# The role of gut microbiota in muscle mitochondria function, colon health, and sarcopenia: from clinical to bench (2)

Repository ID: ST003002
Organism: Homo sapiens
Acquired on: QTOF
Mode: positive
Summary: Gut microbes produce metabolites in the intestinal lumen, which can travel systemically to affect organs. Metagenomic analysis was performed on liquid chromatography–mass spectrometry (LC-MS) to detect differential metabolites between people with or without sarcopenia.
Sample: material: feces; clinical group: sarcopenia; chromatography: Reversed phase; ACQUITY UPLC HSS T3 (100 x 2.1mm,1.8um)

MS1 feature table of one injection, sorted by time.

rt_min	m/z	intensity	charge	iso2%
2.52	219.112	1.1e3	-	-
2.52	280.154	4.1e2	-	-
2.52	183.101	3.9e2	-	-
2.53	132.081	4.1e2	-	-
2.53	123.078	4.0e2	-	-
2.53	196.096	4.0e2	-	-
2.53	188.070	3.9e2	-	-
2.53	142.087	3.3e2	-	-
2.54	306.090	6.2e2	-	-
2.54	178.134	3.8e2	-	-
2.54	194.079	3.6e2	-	-
2.54	172.097	3.6e2	-	-
2.55	262.986	7.5e2	-	-
2.55	461.148	4.3e2	-	-
2.55	219.038	4.3e2	-	-
2.55	138.019	3.7e2	-	-
2.56	211.095	8.0e2	-	-
2.56	190.050	5.0e2	-	-
2.56	523.235	4.0e2	-	-
2.56	261.130	3.0e2	-	-
2.56	264.159	1.5e3	-	-
2.56	225.111	3.5e2	-	-
2.56	97.065	3.2e2	-	-
2.56	223.095	2.9e2	-	-
2.57	228.123	1.4e3	-	-
2.57	120.080	1.2e3	-	-
2.57	151.075	7.0e2	-	-
2.57	314.207	5.6e2	-	-
2.57	234.133	4.1e2	-	-
2.58	99.044	6.1e2	-	-
2.58	217.155	5.9e2	-	-
2.58	251.090	4.9e2	-	-
2.58	126.022	4.1e2	-	-
2.58	181.086	3.8e2	-	-
2.58	84.081	3.6e2	-	-
2.58	197.079	3.3e2	-	-
2.59	366.238	1.1e3	-	-
2.59	326.038	5.6e2	-	-
2.59	435.179	3.6e2	-	-
2.59	333.116	3.0e2	-	-
2.60	281.149	7.4e2	-	-
2.60	277.166	4.4e2	-	-
2.60	139.075	3.7e2	-	-
2.60	74.932	3.3e2	-	-
2.60	126.999	2.8e2	-	-
2.60	316.223	8.3e2	-	-
2.61	190.123	1.7e3	-	-
2.61	335.109	8.6e2	-	-
2.61	267.168	7.2e2	-	-
2.61	193.133	5.9e2	-	-
2.61	136.924	4.4e2	-	-
2.61	114.092	4.2e2	-	-
2.61	204.102	3.7e2	-	-
2.62	116.071	6.1e2	-	-
2.62	350.208	4.0e2	-	-
2.63	339.212	5.6e2	-	-
2.63	104.993	5.0e2	-	-
2.63	237.110	3.0e2	-	-
2.63	239.089	2.7e2	-	-
2.64	387.190	4.3e2	-	-
2.64	109.065	3.7e2	-	-
2.65	214.108	1.2e3	-	-
2.65	182.082	9.6e2	-	-
2.65	390.242	5.3e2	-	-
2.65	289.938	4.0e2	-	-
2.65	272.937	3.6e2	-	-
2.65	83.050	2.4e2	-	-
2.65	89.060	1.2e3	-	-
2.65	133.086	8.4e2	-	-
2.65	222.148	6.6e2	-	-
2.65	239.149	3.7e2	-	-
2.66	164.144	9.6e2	-	-
2.66	111.044	9.1e2	-	-
2.66	177.112	3.9e2	-	-
2.66	146.117	3.3e2	-	-
2.67	234.133	1.4e3	-	-
2.67	256.116	7.2e2	-	-
2.67	421.167	6.1e2	-	-
2.67	437.188	4.8e2	-	-
2.68	319.150	1.1e3	-	-
2.68	252.160	5.4e2	-	-
2.68	171.101	4.2e2	-	-
2.68	126.998	3.8e2	-	-
2.69	263.142	8.6e2	-	-
2.69	373.280	4.6e2	-	-
2.69	316.176	3.4e2	-	-
2.69	143.020	2.8e2	-	-
2.70	460.276	1.7e3	1	-
2.70	137.060	5.0e2	-	-
2.70	207.101	4.7e2	-	-
2.70	336.191	4.2e2	-	-
2.70	136.075	4.0e2	-	-
2.70	666.344	3.4e2	-	-
2.70	482.257	8.8e2	-	-
2.70	128.107	6.8e2	-	-
2.70	329.149	4.9e2	-	-
2.71	159.150	8.1e2	-	-
2.71	142.123	4.3e2	-	-
2.71	79.055	3.3e2	-	-
2.71	91.015	3.0e2	-	-
2.72	435.169	1.5e3	1	-
2.72	359.228	9.5e2	-	-
2.72	121.076	3.9e2	-	-
2.72	155.107	3.8e2	-	-
2.73	395.217	4.0e2	-	-
2.73	155.070	4.0e2	-	-
2.73	139.075	2.8e2	-	-
2.74	209.128	1.2e3	-	-
2.74	318.202	1.1e3	-	-
2.74	392.088	1.1e3	-	-
2.74	472.144	8.5e2	-	-
2.74	481.224	4.6e2	-	-
2.74	474.159	4.5e2	-	-
2.74	477.099	4.2e2	-	-
2.75	253.107	1.0e3	-	-
2.75	337.212	8.2e2	-	-
2.75	449.198	7.1e2	-	-
2.75	377.179	3.9e2	-	-
2.75	465.215	8.0e2	-	-
2.75	291.125	4.3e2	-	-
2.75	170.063	4.0e2	-	-
2.75	97.065	3.1e2	-	-
2.75	85.051	3.1e2	-	-
2.75	328.222	3.1e2	-	-
2.75	84.081	2.9e2	-	-
2.76	188.074	1.3e3	-	-
2.76	120.080	1.0e3	-	-
2.76	267.168	9.3e2	-	-
2.76	210.113	8.0e2	-	-
2.76	180.102	6.5e2	-	-
2.76	269.142	5.8e2	-	-
2.76	251.132	5.2e2	-	-
2.76	132.102	3.9e2	-	-
2.76	356.150	3.7e2	-	-
2.77	169.086	7.6e2	-	-
2.77	141.091	4.8e2	-	-
2.77	222.075	4.5e2	-	-
2.77	315.134	4.4e2	-	-
2.77	328.259	3.5e2	-	-
2.78	367.149	8.4e2	-	-
2.78	331.129	6.5e2	-	-
2.78	432.212	4.3e2	-	-
2.78	289.119	4.1e2	-	-
2.78	281.146	3.9e2	-	-
2.79	329.109	1.8e3	1	-
2.79	232.118	4.6e2	-	-
2.80	143.073	1.5e3	-	-
2.80	117.070	9.7e2	-	-
2.80	239.139	7.8e2	-	-
2.80	345.213	9.9e2	-	-
2.80	132.081	7.8e2	-	-
2.80	117.057	7.6e2	-	-
2.80	136.924	3.2e2	-	-
2.81	91.055	8.0e2	-	-
2.81	115.054	6.2e2	-	-
2.81	332.217	5.5e2	-	-
2.81	293.149	4.5e2	-	-
2.81	81.034	4.4e2	-	-
2.81	77.039	3.1e2	-	-
2.82	310.146	6.0e2	-	-
2.82	430.265	5.5e2	-	-
2.82	573.300	5.2e2	-	-
2.82	88.087	3.4e2	-	-
2.82	389.207	3.2e2	-	-
2.82	130.065	3.2e2	-	-
2.83	488.270	1.6e3	-	-
2.83	141.102	1.1e3	-	-
2.83	262.119	4.8e2	-	-
2.84	146.060	1.4e3	-	-
2.84	238.071	7.6e2	-	-
2.84	553.296	4.0e2	-	-
2.84	304.075	3.6e2	-	-
2.84	295.115	3.0e2	-	-
2.85	130.159	1.5e3	-	-
2.85	221.068	1.1e3	-	-
2.85	188.070	6.0e2	-	-
2.85	102.055	5.3e2	-	-
2.85	272.936	3.5e2	-	-
2.85	302.208	1.2e3	-	-
2.85	379.136	9.0e2	-	-
2.85	341.180	7.9e2	-	-
2.85	261.124	5.5e2	-	-
2.85	288.191	5.1e2	-	-
2.85	297.131	2.9e2	-	-
2.86	183.112	1.1e3	-	-
2.86	318.193	7.7e2	-	-
2.86	71.060	4.0e2	-	-
2.86	79.055	3.2e2	-	-
2.86	200.091	2.9e2	-	-
2.87	221.164	1.8e3	-	-
2.87	465.216	1.8e3	1	-
2.87	244.118	9.8e2	-	-
2.87	212.092	8.9e2	-	-
2.88	425.238	1.1e3	-	-
2.88	447.220	1.1e3	1	-
2.88	134.082	5.4e2	-	-
2.88	122.965	2.8e2	-	-
2.89	133.086	6.5e2	-	-
2.89	89.060	6.3e2	-	-
2.89	523.249	4.9e2	-	-
2.89	555.317	3.6e2	-	-
2.90	233.149	5.3e2	-	-
2.90	176.070	4.9e2	-	-
2.90	530.281	3.6e2	-	-
2.90	479.209	3.5e2	-	-
2.91	291.173	1.3e3	-	-
2.91	251.130	5.4e2	-	-
2.91	525.251	4.9e2	-	-
2.92	356.127	1.4e3	-	-
2.92	153.091	1.0e3	-	-
2.92	425.192	6.3e2	-	-
2.92	160.076	5.5e2	-	-
2.92	303.134	5.1e2	-	-
2.92	359.228	4.6e2	-	-
2.92	155.107	2.7e2	-	-
2.92	142.086	2.5e2	-	-
2.93	171.094	6.8e2	-	-
2.93	104.070	6.4e2	-	-
2.93	94.041	4.3e2	-	-
2.93	394.234	4.2e2	-	-
2.93	71.060	3.4e2	-	-
2.93	338.967	3.3e2	-	-
2.93	71.049	3.1e2	-	-
2.93	295.114	2.8e2	-	-
2.94	403.269	9.7e2	-	-
2.94	435.182	6.7e2	-	-
2.94	331.165	4.7e2	-	-
2.94	130.065	3.5e2	-	-
2.95	263.139	8.5e2	-	-
2.95	215.082	6.6e2	-	-
2.95	274.175	4.2e2	-	-
2.95	155.070	4.1e2	-	-
2.95	272.936	3.1e2	-	-
2.95	105.070	3.0e2	-	-
2.95	84.080	2.6e2	-	-
2.95	251.094	8.5e2	-	-
2.95	231.170	6.9e2	-	-
2.95	116.070	3.9e2	-	-
2.95	262.981	3.7e2	-	-
2.96	243.121	6.3e2	-	-
2.96	197.118	5.9e2	-	-
2.96	193.084	5.4e2	-	-
2.96	238.108	4.0e2	-	-
2.96	191.155	3.7e2	-	-
2.97	132.045	5.6e2	-	-
2.97	203.139	4.2e2	-	-
2.97	137.097	3.5e2	-	-
2.97	328.222	2.9e2	-	-
2.98	180.978	1.4e3	-	-
2.98	256.964	1.4e3	-	-
2.98	142.976	1.2e3	-	-
2.98	169.049	5.3e2	-	-
2.98	289.938	3.8e2	-	-
2.98	139.075	3.2e2	-	-
2.98	191.024	3.0e2	-	-
2.99	86.097	1.7e3	-	-
2.99	174.113	8.8e2	-	-
2.99	286.144	6.5e2	-	-
2.99	196.095	5.3e2	-	-
2.99	156.102	5.0e2	-	-
2.99	171.101	3.7e2	-	-
2.99	329.150	3.1e2	-	-
3.00	87.044	4.1e2	-	-
3.00	198.076	4.1e2	-	-
3.00	69.994	4.0e2	-	-
3.00	260.113	3.7e2	-	-
3.00	505.247	1.5e3	1	-
3.00	317.115	3.2e2	-	-
3.00	85.065	3.2e2	-	-
3.00	311.146	3.1e2	-	-
3.00	111.080	3.1e2	-	-
3.01	304.166	4.8e2	-	-
3.01	141.091	4.7e2	-	-
3.01	273.181	4.7e2	-	-
3.02	341.084	6.1e2	-	-
3.02	83.050	4.5e2	-	-
3.03	165.076	1.5e3	-	-
3.03	273.123	1.4e3	-	-
3.03	113.096	9.2e2	-	-
3.03	111.044	6.5e2	-	-
3.03	129.055	5.6e2	-	-
3.03	309.074	4.9e2	-	-
3.03	271.115	4.5e2	-	-
3.03	79.055	4.2e2	-	-
3.03	361.084	3.5e2	-	-
3.03	239.089	2.6e2	-	-
3.04	223.044	1.7e3	-	-
3.04	229.061	9.5e2	-	-
3.04	146.117	7.1e2	-	-
3.04	264.070	6.7e2	-	-
3.04	207.079	6.0e2	-	-
3.04	283.065	5.9e2	-	-
3.04	113.986	5.3e2	-	-
3.04	364.206	4.4e2	-	-
3.04	346.197	4.4e2	-	-
3.04	342.239	3.9e2	-	-
3.05	217.155	1.5e3	-	-
3.05	354.148	6.3e2	-	-
3.05	435.182	5.7e2	-	-
3.05	569.276	3.3e2	-	-
3.05	423.162	7.3e2	-	-
3.05	203.031	6.1e2	-	-
3.05	336.190	3.8e2	-	-
3.05	373.242	3.6e2	-	-
3.05	157.974	3.0e2	-	-
3.06	229.097	1.2e3	-	-
3.06	385.206	5.2e2	-	-
3.06	456.212	5.2e2	-	-
3.06	141.102	4.7e2	-	-
3.06	277.002	3.7e2	-	-
3.06	248.140	3.6e2	-	-
3.07	231.113	1.2e3	-	-
3.07	133.086	7.2e2	-	-
3.07	89.060	6.8e2	-	-
3.07	317.175	6.6e2	-	-
3.07	158.096	6.6e2	-	-
3.07	212.092	6.1e2	-	-
3.07	299.164	4.6e2	-	-
3.07	541.238	4.5e2	-	-
3.07	211.148	4.3e2	-	-
3.08	168.033	3.8e2	-	-
3.09	127.006	1.1e3	-	-
3.09	185.109	9.3e2	-	-
3.10	247.165	7.2e2	-	-
3.10	442.232	5.3e2	-	-
3.10	391.267	5.2e2	-	-
3.10	194.154	4.4e2	-	-
3.10	328.154	3.8e2	-	-
3.10	275.140	3.6e2	-	-
3.10	297.129	3.5e2	-	-
3.10	227.127	1.1e3	-	-
3.10	213.115	7.5e2	-	-
3.10	126.091	7.5e2	-	-
3.10	235.095	5.3e2	-	-
3.10	123.080	4.6e2	-	-
3.10	71.050	3.3e2	-	-
3.10	243.116	2.7e2	-	-
3.11	251.023	1.4e3	-	-
3.11	267.120	1.3e3	-	-
3.11	120.081	1.2e3	-	-
3.11	223.094	1.2e3	-	-
3.11	403.269	1.1e3	-	-
3.11	165.090	8.1e2	-	-
3.11	180.102	7.8e2	-	-
3.11	209.079	7.2e2	-	-
3.11	350.207	7.1e2	-	-
3.11	309.131	7.1e2	-	-
3.11	107.049	6.7e2	-	-
3.11	241.106	3.7e2	-	-
3.11	269.099	3.3e2	-	-
3.11	227.089	3.0e2	-	-
3.11	285.128	2.9e2	-	-
3.11	352.219	2.8e2	-	-
3.12	225.111	1.6e3	-	-
3.12	344.185	1.4e3	-	-
3.12	232.028	1.4e3	-	-
3.12	167.106	1.3e3	-	-
3.12	207.101	1.1e3	-	-
3.12	191.002	8.9e2	-	-
3.12	195.102	7.2e2	-	-
3.12	197.019	7.0e2	-	-
3.12	95.086	6.4e2	-	-
3.12	360.191	5.6e2	-	-
3.12	141.091	5.5e2	-	-
3.12	130.065	4.9e2	-	-
3.12	255.121	4.8e2	-	-
3.12	244.118	4.6e2	-	-
3.12	283.114	4.5e2	-	-
3.12	342.238	4.1e2	-	-
3.12	307.115	3.9e2	-	-
3.12	85.029	3.9e2	-	-
3.12	181.085	3.8e2	-	-
3.12	239.129	3.6e2	-	-
3.12	70.065	3.3e2	-	-
3.12	273.005	3.2e2	-	-
3.13	183.100	1.2e3	-	-
3.13	99.044	8.2e2	-	-
3.13	221.997	8.0e2	-	-
3.13	186.112	7.9e2	-	-
3.13	200.074	7.9e2	-	-
3.13	81.070	7.6e2	-	-
3.13	215.126	5.7e2	-	-
3.13	109.065	5.7e2	-	-
3.13	239.089	5.2e2	-	-
3.13	93.070	4.7e2	-	-
3.13	77.039	4.6e2	-	-
3.13	281.101	4.5e2	-	-
3.13	191.107	4.1e2	-	-
3.13	111.080	4.0e2	-	-
3.13	85.065	3.3e2	-	-
3.13	295.115	2.9e2	-	-
3.14	330.191	7.9e2	-	-
3.14	387.155	6.5e2	-	-
3.14	127.075	5.3e2	-	-
3.14	171.101	4.8e2	-	-
3.14	91.055	4.4e2	-	-
3.14	169.123	4.3e2	-	-
3.14	155.107	3.3e2	-	-
3.15	113.060	6.5e2	-	-
3.15	137.097	5.8e2	-	-
